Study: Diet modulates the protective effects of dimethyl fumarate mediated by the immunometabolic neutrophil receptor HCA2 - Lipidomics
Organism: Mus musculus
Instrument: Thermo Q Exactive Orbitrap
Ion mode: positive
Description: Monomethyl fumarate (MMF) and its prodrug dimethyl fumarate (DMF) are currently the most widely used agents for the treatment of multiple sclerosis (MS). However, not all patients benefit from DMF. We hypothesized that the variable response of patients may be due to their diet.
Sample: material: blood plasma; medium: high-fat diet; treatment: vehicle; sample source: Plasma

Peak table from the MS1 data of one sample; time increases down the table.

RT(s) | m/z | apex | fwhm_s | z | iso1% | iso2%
1082 | 1538.2559 | 3.6e5 | 8 | 1 | 112 | -
1082 | 1512.2418 | 3.0e5 | 8 | 1 | 92 | -
1082 | 1361.2032 | 3.0e5 | 14 | 1 | 64 | 42
1084 | 657.5786 | 4.2e6 | 10 | 1 | 48 | 10
1084 | 599.5027 | 2.9e6 | 12 | 1 | 47 | -
1084 | 809.6052 | 2.7e6 | 10 | 1 | 66 | -
1084 | 491.4089 | 2.3e6 | 10 | 1 | 34 | -
1084 | 771.6494 | 1.6e6 | 10 | 1 | 51 | 16
1084 | 1564.2732 | 1.1e6 | 8 | 1 | 112 | 67
1084 | 652.6234 | 1.0e6 | 10 | 1 | 47 | -
1084 | 617.5861 | 7.9e5 | 12 | 1 | 56 | -
1084 | 843.7319 | 6.7e5 | 17 | 1 | 59 | 19
1084 | 843.6466 | 5.8e5 | 22 | 1 | 57 | -
1084 | 1428.2196 | 4.0e5 | 8 | 1 | 103 | 57
1084 | 817.6045 | 3.8e5 | 10 | 1 | 54 | -
1084 | 812.6516 | 2.2e5 | 8 | - | - | -
1086 | 846.6943 | 1.6e6 | 20 | 1 | 62 | 19
1086 | 699.5945 | 7.7e5 | 11 | 1 | 52 | -
1086 | 721.5769 | 6.7e5 | 11 | 1 | 46 | -
1086 | 960.7645 | 4.8e5 | 17 | 1 | 65 | -
1086 | 1482.2107 | 3.6e5 | 8 | 1 | 97 | 47
1086 | 671.5761 | 2.4e5 | 11 | - | - | -
1088 | 711.5685 | 2.4e6 | 13 | 1 | 49 | 13
1088 | 965.7208 | 3.2e5 | 20 | 1 | 73 | -
1090 | 872.7097 | 1.9e6 | 22 | 1 | 56 | 17
1090 | 707.5947 | 2.7e5 | 11 | 1 | 44 | -
1092 | 1068.3501 | 1.8e6 | 9 | 1 | 102 | 99
1092 | 548.5039 | 6.6e5 | 8 | - | - | -
1093 | 1014.7877 | 4.3e5 | 14 | 1 | 74 | -
1093 | 967.7346 | 2.9e5 | 29 | 1 | 56 | -
1095 | 919.7358 | 3.4e6 | 21 | 1 | 64 | -
1095 | 914.7807 | 2.9e6 | 21 | 1 | 64 | -
1095 | 856.7145 | 8.1e5 | 24 | - | - | -
1095 | 1203.3360 | 6.0e5 | 10 | 1 | 101 | 73
1095 | 1202.3357 | 4.6e5 | 10 | - | - | -
1095 | 1036.7691 | 3.0e5 | 14 | 1 | 53 | -
1095 | 956.8036 | 3.0e5 | 16 | - | - | -
1095 | 935.7095 | 2.4e5 | 19 | 1 | 70 | -
1097 | 919.6797 | 8.0e5 | 11 | 1 | 71 | -
1098 | 819.6471 | 2.2e6 | 13 | 1 | 58 | -
1098 | 674.6418 | 2.2e6 | 9 | 1 | 45 | 13
1098 | 939.7040 | 1.9e6 | 11 | 1 | 68 | 28
1098 | 914.7246 | 8.9e5 | 11 | 1 | 62 | -
1098 | 622.6492 | 4.4e5 | 12 | 1 | 45 | -
1098 | 835.6219 | 2.5e5 | 15 | - | - | -
1098 | 644.6311 | 2.3e5 | 9 | - | - | -
1100 | 814.6923 | 2.7e6 | 14 | - | - | -
1100 | 815.6972 | 2.3e6 | 21 | - | - | -
1100 | 934.7491 | 2.0e6 | 12 | 1 | 66 | 27
1100 | 652.6598 | 1.8e6 | 12 | 1 | 46 | 12
1100 | 846.7305 | 1.1e6 | 9 | 1 | 62 | 19
1100 | 806.7383 | 4.3e5 | 9 | 1 | 75 | -
1100 | 634.6492 | 3.5e5 | 9 | 1 | 43 | -
1100 | 824.7476 | 2.6e5 | 9 | 1 | 63 | -
1100 | 836.6213 | 2.3e5 | 22 | - | - | -
1102 | 864.7074 | 5.4e6 | 15 | 1 | 59 | 20
1102 | 869.6626 | 3.8e6 | 17 | 1 | 58 | 19
1102 | 888.7650 | 1.2e6 | 19 | 1 | 62 | -
1102 | 881.7588 | 1.1e6 | 20 | 1 | 62 | -
1102 | 855.7425 | 6.7e5 | 16 | 1 | 50 | 18
1102 | 645.4870 | 5.3e5 | 10 | 1 | 63 | 13
1102 | 659.5031 | 3.7e5 | 8 | - | - | -
1102 | 696.6860 | 3.6e5 | 12 | 1 | 49 | -
1102 | 1608.2809 | 3.5e5 | 8 | - | - | -
1102 | 603.4401 | 3.5e5 | 8 | 1 | 59 | -
1102 | 763.6032 | 3.2e5 | 8 | 1 | 54 | -
1102 | 1665.2866 | 2.9e5 | 10 | - | - | -
1102 | 817.5458 | 2.9e5 | 8 | - | - | -
1102 | 739.5657 | 2.5e5 | 8 | - | - | -
1102 | 1589.2561 | 2.4e5 | 8 | - | - | -
1102 | 1469.2634 | 2.4e5 | 8 | 1 | 114 | -
1104 | 833.5830 | 3.1e6 | 10 | 1 | 64 | 21
1104 | 1612.2311 | 2.3e6 | 8 | 1 | 122 | 74
1104 | 854.6759 | 1.9e6 | 10 | 1 | 53 | 13
1104 | 986.7802 | 1.0e6 | 16 | 1 | 68 | 25
1104 | 853.6804 | 9.1e5 | 10 | - | - | -
1104 | 713.5493 | 7.9e5 | 10 | 1 | 51 | 17
1104 | 777.6177 | 6.3e5 | 10 | 1 | 66 | -
1104 | 841.6854 | 5.4e5 | 8 | 1 | 39 | -
1104 | 885.6367 | 5.2e5 | 17 | 1 | 57 | 33
1104 | 888.7078 | 4.5e5 | 14 | 1 | 62 | -
1104 | 893.6633 | 3.8e5 | 16 | 1 | 47 | -
1104 | 671.5028 | 3.7e5 | 8 | 1 | 55 | -
1104 | 718.6679 | 3.4e5 | 12 | 1 | 45 | -
1104 | 699.5344 | 2.9e5 | 8 | 1 | 48 | -
1104 | 1616.2526 | 2.8e5 | 8 | - | - | -
1104 | 577.4245 | 2.8e5 | 8 | - | - | -
1104 | 750.6602 | 2.8e5 | 14 | 1 | 58 | -
1104 | 755.6164 | 2.5e5 | 16 | 1 | 52 | -
1104 | 535.3777 | 2.3e5 | 8 | - | - | -
1106 | 967.8204 | 1.1e6 | 17 | 1 | 68 | 23
1106 | 991.7363 | 6.4e5 | 18 | 1 | 62 | 32
1106 | 941.8054 | 4.7e5 | 16 | 1 | 83 | 29
1106 | 776.6765 | 3.1e5 | 12 | 1 | 57 | -
1106 | 781.6327 | 2.6e5 | 15 | 1 | 53 | -
1108 | 990.7885 | 9.5e5 | 12 | 1 | 62 | -
1108 | 1034.7533 | 3.7e5 | 12 | 1 | 71 | -
1108 | 664.6602 | 3.4e5 | 12 | 1 | 49 | -
1111 | 686.6422 | 1.5e6 | 12 | 1 | 46 | 13
1111 | 687.5685 | 9.2e5 | 17 | 1 | 53 | 15
1111 | 646.6495 | 8.5e5 | 12 | 1 | 43 | 10
1111 | 908.7347 | 6.4e5 | 10 | 1 | 59 | -
1111 | 1012.7694 | 5.4e5 | 12 | 1 | 70 | -
1111 | 913.6906 | 4.8e5 | 12 | 1 | 60 | -
1111 | 943.7354 | 4.4e5 | 39 | 1 | 76 | -
1111 | 1017.8068 | 2.5e5 | 27 | - | - | -
1111 | 367.3356 | 2.4e5 | 12 | - | - | -
1111 | 1007.8166 | 2.3e5 | 10 | 1 | 69 | -
1113 | 802.6925 | 5.4e5 | 10 | 1 | 54 | 14
1113 | 822.7308 | 4.8e5 | 8 | 1 | 67 | -
1113 | 807.6475 | 4.8e5 | 13 | 1 | 53 | -
1113 | 782.7388 | 2.4e5 | 8 | - | - | -
1114 | 895.6787 | 1.2e7 | 10 | 1 | 63 | -
1114 | 911.6527 | 1.6e6 | 10 | 1 | 67 | -
1114 | 932.7470 | 2.8e5 | 10 | 1 | 63 | -
1117 | 966.7577 | 1.1e6 | 12 | 1 | 73 | -
1117 | 915.7022 | 1.0e6 | 12 | - | - | -
1117 | 971.7102 | 1.0e6 | 12 | 1 | 67 | -
1117 | 910.7486 | 9.2e5 | 32 | 1 | 67 | -
1117 | 965.7203 | 4.8e5 | 12 | - | - | -
1117 | 988.8222 | 4.0e5 | 10 | 1 | 75 | -
1117 | 945.6939 | 3.7e5 | 10 | 1 | 64 | -
1119 | 521.4562 | 3.9e6 | 12 | 1 | 38 | -
1119 | 893.7212 | 1.5e6 | 39 | 1 | 55 | -
1119 | 960.7651 | 6.4e5 | 13 | 1 | 61 | -
1119 | 1464.2414 | 5.2e5 | 12 | 1 | 112 | 41
1119 | 940.7391 | 4.8e5 | 13 | - | - | -
1119 | 993.8383 | 2.3e5 | 15 | 1 | 76 | 32
1121 | 743.6154 | 1.3e7 | 12 | 1 | 51 | 13
1121 | 738.6604 | 1.3e7 | 12 | 1 | 49 | 15
1121 | 717.5999 | 4.8e6 | 12 | 1 | 45 | 12
1121 | 712.6448 | 4.0e6 | 12 | 1 | 46 | 13
1121 | 861.6360 | 1.9e6 | 12 | 1 | 52 | -
1121 | 495.4404 | 1.3e6 | 9 | 1 | 38 | -
1121 | 1143.3680 | 1.1e6 | 9 | 1 | 87 | 66
1121 | 439.3776 | 9.4e5 | 14 | 1 | 29 | -
1121 | 1142.3673 | 9.3e5 | 12 | - | - | -
1121 | 759.5919 | 8.6e5 | 9 | 1 | 69 | -
1121 | 1566.2871 | 6.1e5 | 9 | 1 | 99 | -
1121 | 823.6809 | 5.6e5 | 12 | 1 | 63 | -
1121 | 914.7239 | 4.7e5 | 13 | - | - | -
1121 | 919.6788 | 4.5e5 | 16 | 1 | 55 | -
1121 | 1438.2261 | 3.8e5 | 9 | 1 | 96 | -
1121 | 733.5749 | 3.3e5 | 12 | 1 | 40 | -
1121 | 969.7497 | 2.5e5 | 24 | - | - | -
1121 | 1668.3320 | 2.4e5 | 17 | 1 | 122 | -
1121 | 1541.2768 | 2.4e5 | 9 | - | - | -
1123 | 897.7506 | 1.2e6 | 21 | 1 | 56 | -
1123 | 923.7639 | 1.2e6 | 31 | 1 | 69 | 22
1123 | 685.5523 | 9.8e5 | 12 | 1 | 47 | -
1123 | 1276.3529 | 5.8e5 | 10 | 1 | 127 | -
1123 | 871.7354 | 3.5e5 | 21 | 1 | 66 | -
1123 | 919.8118 | 3.1e5 | 29 | - | - | -
1123 | 883.7331 | 2.3e5 | 12 | - | - | -
1126 | 659.5939 | 2.8e6 | 20 | - | - | -
1126 | 685.6100 | 2.0e6 | 11 | 1 | 48 | 12
1126 | 645.6174 | 5.5e5 | 14 | 1 | 48 | -
1126 | 680.6541 | 5.4e5 | 9 | 1 | 45 | -
1126 | 1016.8051 | 4.8e5 | 14 | 1 | 68 | -
1126 | 831.6251 | 3.4e5 | 9 | - | - | -
1126 | 1038.7845 | 3.0e5 | 32 | 1 | 48 | -
1126 | 661.6006 | 2.7e5 | 17 | - | - | -
1126 | 892.7927 | 2.6e5 | 21 | 1 | 63 | -
1128 | 889.6901 | 6.1e5 | 10 | - | - | -
1128 | 863.6732 | 5.4e5 | 10 | - | - | -
1128 | 1490.2582 | 3.6e5 | 10 | - | - | -
1128 | 1592.3023 | 3.6e5 | 10 | 1 | 106 | -
1128 | 967.7360 | 3.2e5 | 25 | 1 | 69 | -
1128 | 837.6179 | 2.8e5 | 10 | - | - | -
1130 | 547.4712 | 2.8e6 | 12 | 1 | 39 | -
1130 | 1542.2872 | 2.5e6 | 12 | 1 | 99 | -
1130 | 785.6049 | 2.2e6 | 10 | - | - | -
1130 | 467.4086 | 1.9e6 | 12 | 1 | 30 | -
1130 | 636.6641 | 1.7e6 | 12 | 1 | 49 | -
1130 | 633.5783 | 1.6e6 | 12 | 1 | 42 | -
1130 | 1516.2719 | 1.4e6 | 10 | 1 | 110 | 49
1130 | 884.7336 | 1.1e6 | 12 | 1 | 54 | -
1130 | 1619.3212 | 9.4e5 | 10 | - | - | -
1130 | 1406.2327 | 7.4e5 | 10 | 1 | 93 | -
1130 | 658.6458 | 5.1e5 | 10 | - | - | -
1130 | 1432.2523 | 4.6e5 | 10 | 1 | 89 | -
1130 | 806.6966 | 3.7e5 | 10 | - | - | -
1130 | 593.5853 | 3.5e5 | 14 | - | - | -
1130 | 805.7031 | 3.4e5 | 12 | - | - | -
1130 | 637.6120 | 3.1e5 | 17 | 1 | 44 | -
1130 | 1380.2232 | 2.7e5 | 14 | 1 | 107 | -
1130 | 713.5839 | 2.5e5 | 14 | - | - | -
1130 | 1012.7954 | 2.3e5 | 14 | - | - | -
1133 | 871.6768 | 1.2e7 | 15 | 1 | 63 | -
1133 | 992.7684 | 1.1e7 | 12 | 1 | 73 | 27
1133 | 916.7375 | 7.6e6 | 12 | 1 | 63 | -
1133 | 997.7240 | 6.3e6 | 10 | 1 | 71 | 26
1133 | 601.5179 | 4.9e6 | 10 | 1 | 39 | -
1133 | 921.6935 | 4.0e6 | 15 | 1 | 63 | -
1133 | 491.4085 | 3.2e6 | 10 | 1 | 31 | -
1133 | 575.5023 | 2.7e6 | 12 | 1 | 39 | -
1133 | 811.6207 | 2.4e6 | 10 | 1 | 50 | 22
1133 | 493.4243 | 2.4e6 | 12 | 1 | 36 | -
1133 | 660.5976 | 1.4e6 | 20 | - | - | -
1133 | 963.6815 | 1.3e6 | 10 | 1 | 68 | 35
1133 | 887.6509 | 1.2e6 | 12 | 1 | 58 | -
1133 | 1720.3610 | 8.9e5 | 10 | 1 | 112 | -
1133 | 773.6651 | 8.7e5 | 10 | - | - | -
1133 | 619.6010 | 8.4e5 | 17 | 1 | 50 | -
1133 | 654.6383 | 8.4e5 | 15 | 1 | 31 | -
1133 | 1644.3339 | 7.8e5 | 12 | 1 | 148 | -
1133 | 832.7129 | 6.7e5 | 15 | - | - | -
1133 | 1694.3475 | 6.3e5 | 15 | 1 | 124 | -
1133 | 937.6680 | 5.2e5 | 10 | 1 | 56 | -
1133 | 909.6926 | 4.9e5 | 10 | 1 | 47 | -
1133 | 569.4557 | 4.5e5 | 12 | 1 | 37 | -
1133 | 863.6369 | 4.1e5 | 19 | 1 | 60 | -
1133 | 574.4905 | 4.0e5 | 15 | - | - | -
1133 | 1015.6982 | 3.4e5 | 15 | - | - | -
1133 | 984.7739 | 3.3e5 | 22 | - | - | -
1135 | 1568.3024 | 3.8e6 | 11 | 1 | 100 | 50
1135 | 904.7379 | 7.4e5 | 12 | 1 | 74 | -
1135 | 918.8075 | 7.2e5 | 29 | - | - | -
1135 | 1797.4000 | 5.3e5 | 11 | - | - | -
1135 | 711.6249 | 4.4e5 | 18 | - | - | -
1135 | 834.7167 | 2.7e5 | 20 | - | - | -
1135 | 595.4707 | 2.5e5 | 27 | - | - | -
1135 | 702.8628 | 2.4e5 | 91 | - | - | -
1138 | 837.6344 | 1.3e7 | 10 | 1 | 61 | 19
1138 | 1615.3784 | 6.9e6 | 8 | 1 | 111 | 74
1138 | 1594.3180 | 5.0e6 | 11 | 1 | 108 | 63
1138 | 858.7262 | 4.6e6 | 13 | 1 | 51 | 24
1138 | 889.6488 | 3.2e6 | 13 | 1 | 49 | 19
1138 | 857.7320 | 3.0e6 | 10 | - | - | -
1138 | 845.7393 | 2.6e6 | 10 | 1 | 24 | -
1138 | 1696.3619 | 2.4e6 | 13 | 1 | 128 | 69
1138 | 1670.3479 | 1.9e6 | 13 | 1 | 153 | 86
1138 | 1025.6225 | 1.5e6 | 10 | 1 | 78 | -
1138 | 1746.3794 | 1.3e6 | 13 | 1 | 141 | -
1138 | 1093.6122 | 1.1e6 | 10 | 1 | 63 | -
1138 | 817.8130 | 8.7e5 | 8 | - | - | -
1138 | 946.7613 | 7.5e5 | 14 | - | - | -
1138 | 879.6178 | 7.2e5 | 10 | 1 | 48 | -
1138 | 957.6355 | 6.8e5 | 10 | - | - | -
1138 | 1161.5987 | 6.5e5 | 10 | 1 | 51 | -
1138 | 1229.5852 | 6.5e5 | 16 | - | - | -
1138 | 831.7196 | 5.6e5 | 15 | - | - | -
1138 | 660.6644 | 5.3e5 | 11 | 1 | 54 | -
1138 | 1107.6266 | 4.7e5 | 10 | - | - | -
1138 | 617.5121 | 4.5e5 | 13 | - | - | -
1138 | 1297.5694 | 3.9e5 | 10 | - | - | -
1138 | 940.7389 | 3.4e5 | 18 | - | - | -
1138 | 700.6564 | 3.3e5 | 13 | - | - | -
1138 | 1219.5550 | 3.0e5 | 10 | - | - | -
1138 | 813.6841 | 3.0e5 | 42 | - | - | -
1138 | 878.7234 | 2.6e5 | 15 | - | - | -
1138 | 338.3407 | 2.3e5 | 20 | - | - | -
1141 | 936.7632 | 2.4e6 | 15 | 1 | 59 | -
1141 | 941.7181 | 1.2e6 | 15 | - | - | -
1141 | 1636.3048 | 9.3e5 | 13 | 1 | 135 | 78
1141 | 1018.8198 | 8.9e5 | 13 | 1 | 71 | -
1141 | 517.4240 | 6.9e5 | 10 | - | - | -
1141 | 781.6696 | 5.1e5 | 10 | - | - | -
1141 | 906.6385 | 4.9e5 | 13 | 1 | 78 | -
1141 | 1042.8137 | 3.7e5 | 23 | - | - | -
1141 | 1039.6390 | 3.6e5 | 10 | - | - | -
1143 | 1646.3468 | 1.4e6 | 13 | 1 | 87 | -
1143 | 1219.3832 | 8.0e5 | 9 | - | - | -
1143 | 1350.3704 | 7.7e5 | 18 | 1 | 117 | -
1143 | 1041.8035 | 2.4e5 | 17 | - | - | -
1146 | 1217.3868 | 1.1e6 | 9 | - | - | -
1146 | 1216.3865 | 8.1e5 | 12 | - | - | -
1146 | 716.8787 | 2.3e5 | 65 | - | - | -
1148 | 1722.3796 | 3.3e6 | 9 | 1 | 118 | -
1148 | 1772.3950 | 1.9e6 | 9 | 1 | 117 | -
1148 | 735.5676 | 9.4e5 | 15 | 1 | 39 | -
1148 | 993.7544 | 4.6e5 | 15 | - | - | -
1148 | 622.4891 | 4.1e5 | 12 | - | - | -
1148 | 757.6302 | 3.2e5 | 15 | - | - | -
1150 | 939.6818 | 6.2e6 | 15 | 1 | 59 | 28
1150 | 1018.7816 | 5.3e6 | 10 | 1 | 65 | 25
1150 | 989.6969 | 4.5e6 | 12 | 1 | 74 | 55
1150 | 1874.4428 | 3.3e6 | 10 | 1 | 131 | 93
1150 | 1824.4261 | 3.3e6 | 13 | 1 | 135 | -
1150 | 916.7938 | 2.6e6 | 45 | 1 | 66 | -
1150 | 901.7255 | 2.4e6 | 13 | 1 | 73 | 22
1150 | 930.7523 | 2.4e6 | 12 | 1 | 62 | -
1150 | 1023.7390 | 2.0e6 | 10 | 1 | 78 | -
1150 | 960.7749 | 1.9e6 | 15 | 1 | 63 | -
1150 | 1010.7899 | 1.6e6 | 10 | 1 | 59 | -
1150 | 1925.4613 | 1.3e6 | 10 | 1 | 91 | -
1150 | 935.7076 | 1.0e6 | 12 | 1 | 62 | -
1150 | 989.7981 | 8.9e5 | 23 | - | - | -
1150 | 1041.7114 | 7.8e5 | 10 | 1 | 56 | -
1150 | 730.6124 | 7.6e5 | 15 | 1 | 75 | 18
1150 | 1009.7955 | 6.3e5 | 10 | - | - | -
1150 | 1870.4878 | 6.0e5 | 10 | - | - | -
1150 | 1132.8863 | 5.8e5 | 15 | 1 | 64 | -
1150 | 1848.4241 | 4.8e5 | 13 | 1 | 126 | -
1150 | 752.6738 | 4.1e5 | 15 | 1 | 43 | -
1150 | 1044.8329 | 3.5e5 | 15 | 1 | 82 | -
1150 | 855.7254 | 2.8e5 | 20 | - | - | -
1150 | 803.6344 | 2.4e5 | 10 | - | - | -
1153 | 1798.4092 | 1.2e6 | 15 | 1 | 131 | -
1153 | 798.6759 | 4.9e5 | 10 | - | - | -
1153 | 1127.6693 | 4.9e5 | 15 | - | - | -
1153 | 1020.8378 | 4.7e5 | 15 | - | - | -
1153 | 883.7749 | 4.1e5 | 13 | 1 | 54 | -
1153 | 923.6120 | 4.1e5 | 13 | - | - | -
1153 | 1674.3672 | 2.9e5 | 26 | - | - | -
1156 | 847.6767 | 1.2e7 | 34 | 1 | 58 | -
1156 | 889.6672 | 2.6e6 | 24 | 1 | 56 | -
1156 | 1774.4083 | 2.4e6 | 26 | 1 | 126 | -
1156 | 778.6904 | 2.3e6 | 14 | 1 | 65 | -
1156 | 571.4709 | 2.2e6 | 32 | 1 | 42 | -
1156 | 804.7065 | 2.1e6 | 14 | 1 | 54 | -
1156 | 1748.3939 | 1.6e6 | 31 | - | - | -
1156 | 913.6688 | 1.3e6 | 11 | - | - | -
1156 | 809.6614 | 1.2e6 | 11 | 1 | 53 | -
1156 | 783.6457 | 1.1e6 | 11 | 1 | 67 | -
1156 | 863.6509 | 9.8e5 | 17 | 1 | 50 | -
1156 | 687.5675 | 9.6e5 | 11 | - | - | -
1156 | 934.7590 | 4.5e5 | 13 | - | - | -
1156 | 685.5514 | 4.4e5 | 11 | - | - | -
1156 | 689.5825 | 3.1e5 | 15 | - | - | -
1156 | 310.3091 | 2.7e5 | 10 | - | - | -
1156 | 1063.7847 | 2.4e5 | 15 | - | - | -
1158 | 912.7642 | 3.1e6 | 16 | 1 | 59 | -
1158 | 886.7477 | 1.5e6 | 26 | 1 | 73 | -
1158 | 886.6980 | 3.4e5 | 15 | - | - | -
1161 | 1850.4428 | 2.8e6 | 11 | 1 | 155 | -
1161 | 890.7795 | 2.1e6 | 19 | 1 | 58 | -
1161 | 911.7080 | 8.5e5 | 27 | 1 | 63 | -
1161 | 835.6770 | 7.9e5 | 14 | - | - | -
1164 | 1017.7113 | 7.0e6 | 11 | 1 | 67 | 30
1164 | 946.8742 | 2.9e6 | 11 | - | - | -
1164 | 946.6945 | 2.3e6 | 11 | - | - | -
1164 | 830.7224 | 2.3e6 | 16 | 1 | 78 | -
1164 | 1749.3979 | 2.1e6 | 24 | - | - | -
1164 | 1014.8065 | 2.1e6 | 11 | 1 | 68 | -
1164 | 969.8304 | 1.9e6 | 14 | 1 | 50 | 31
1164 | 1922.5180 | 1.8e6 | 11 | - | - | -
1164 | 880.7380 | 1.6e6 | 29 | 1 | 51 | -
1164 | 949.6219 | 1.6e6 | 11 | - | - | -
1164 | 1289.6622 | 1.6e6 | 11 | 1 | 66 | -
1164 | 1007.6830 | 1.5e6 | 11 | 1 | 79 | 32
1164 | 1769.4543 | 1.3e6 | 14 | 1 | 76 | -
1164 | 1425.3907 | 1.2e6 | 11 | - | - | -
1164 | 956.7672 | 1.1e6 | 25 | 1 | 39 | -
1164 | 1034.7014 | 1.0e6 | 11 | - | - | -
1164 | 1845.4833 | 1.0e6 | 11 | - | - | -
1164 | 783.5708 | 5.5e5 | 16 | - | - | -
1164 | 996.8483 | 5.4e5 | 14 | - | - | -
1164 | 543.4392 | 5.0e5 | 14 | - | - | -
1167 | 986.7893 | 1.0e7 | 14 | 1 | 56 | 20
1167 | 999.7378 | 8.1e6 | 14 | 1 | 73 | -
1167 | 647.5014 | 7.5e6 | 14 | 1 | 48 | -
1167 | 985.7930 | 6.3e6 | 11 | - | - | -
1167 | 597.4862 | 5.7e6 | 25 | 1 | 51 | -
1167 | 1821.4869 | 4.9e6 | 16 | 1 | 134 | -
1167 | 944.8977 | 3.7e6 | 11 | - | - | -
1167 | 1153.6834 | 3.1e6 | 11 | 1 | 63 | -
1167 | 1927.4740 | 2.2e6 | 14 | - | - | -
1167 | 1221.6678 | 1.5e6 | 14 | 1 | 78 | -
1167 | 1357.6508 | 7.1e5 | 11 | - | - | -
1167 | 975.8093 | 5.1e5 | 11 | - | - | -
1167 | 1639.3036 | 4.8e5 | 22 | - | - | -
1167 | 925.7814 | 4.1e5 | 16 | 1 | 71 | -
1169 | 1826.4410 | 1.0e7 | 16 | 1 | 122 | -
1169 | 1801.4288 | 7.6e6 | 16 | - | - | -
1169 | 1795.4697 | 1.9e6 | 14 | 1 | 129 | -
1169 | 825.6934 | 1.1e6 | 14 | - | - | -
1169 | 910.7608 | 8.3e5 | 24 | - | - | -
1169 | 1903.4756 | 6.2e5 | 16 | - | - | -
1169 | 1145.6497 | 4.2e5 | 14 | - | - | -
1169 | 836.6816 | 3.8e5 | 16 | - | - | -
1172 | 771.6454 | 9.5e6 | 11 | 1 | 53 | -
1172 | 740.6748 | 8.1e6 | 16 | 1 | 56 | -
1172 | 877.7269 | 7.3e6 | 19 | 1 | 62 | 20
1172 | 915.6822 | 4.8e6 | 11 | 1 | 67 | -
1172 | 369.3502 | 4.5e6 | 14 | 1 | 35 | -
1172 | 1724.3926 | 3.8e6 | 14 | 1 | 117 | -
1172 | 745.6301 | 3.1e6 | 8 | - | - | -
1172 | 1698.3754 | 2.5e6 | 14 | 1 | 146 | -
1172 | 936.7752 | 2.2e6 | 11 | 1 | 58 | 96
1172 | 852.7137 | 2.1e6 | 11 | - | - | -
1172 | 876.7022 | 1.9e6 | 27 | - | - | -
1172 | 569.4546 | 1.5e6 | 25 | - | - | -
1172 | 604.5345 | 1.2e6 | 27 | - | - | -
1175 | 1750.4075 | 4.7e6 | 16 | 1 | 124 | -
1175 | 1674.3785 | 4.3e6 | 14 | 1 | 116 | -
1175 | 493.4239 | 3.1e6 | 11 | - | - | -
1175 | 1852.4577 | 2.8e6 | 14 | 1 | 128 | -
1175 | 711.5668 | 1.7e6 | 14 | 1 | 63 | -
1175 | 887.7091 | 1.4e6 | 32 | - | - | -
1177 | 1700.3936 | 1.2e7 | 14 | 1 | 126 | -
1177 | 932.7674 | 8.3e6 | 16 | 1 | 56 | -
1177 | 1776.4241 | 7.6e6 | 14 | 1 | 144 | -
1177 | 1802.4359 | 5.4e6 | 24 | 1 | 122 | -
1177 | 1771.4719 | 4.9e6 | 14 | 1 | 146 | -
1177 | 839.6508 | 4.2e6 | 11 | 1 | 62 | -
1177 | 1797.4884 | 3.3e6 | 19 | 1 | 122 | -
1177 | 1746.4601 | 3.0e6 | 14 | - | - | -
1177 | 1669.4250 | 1.9e6 | 11 | 1 | 102 | -
1177 | 706.6126 | 1.9e6 | 14 | - | - | -
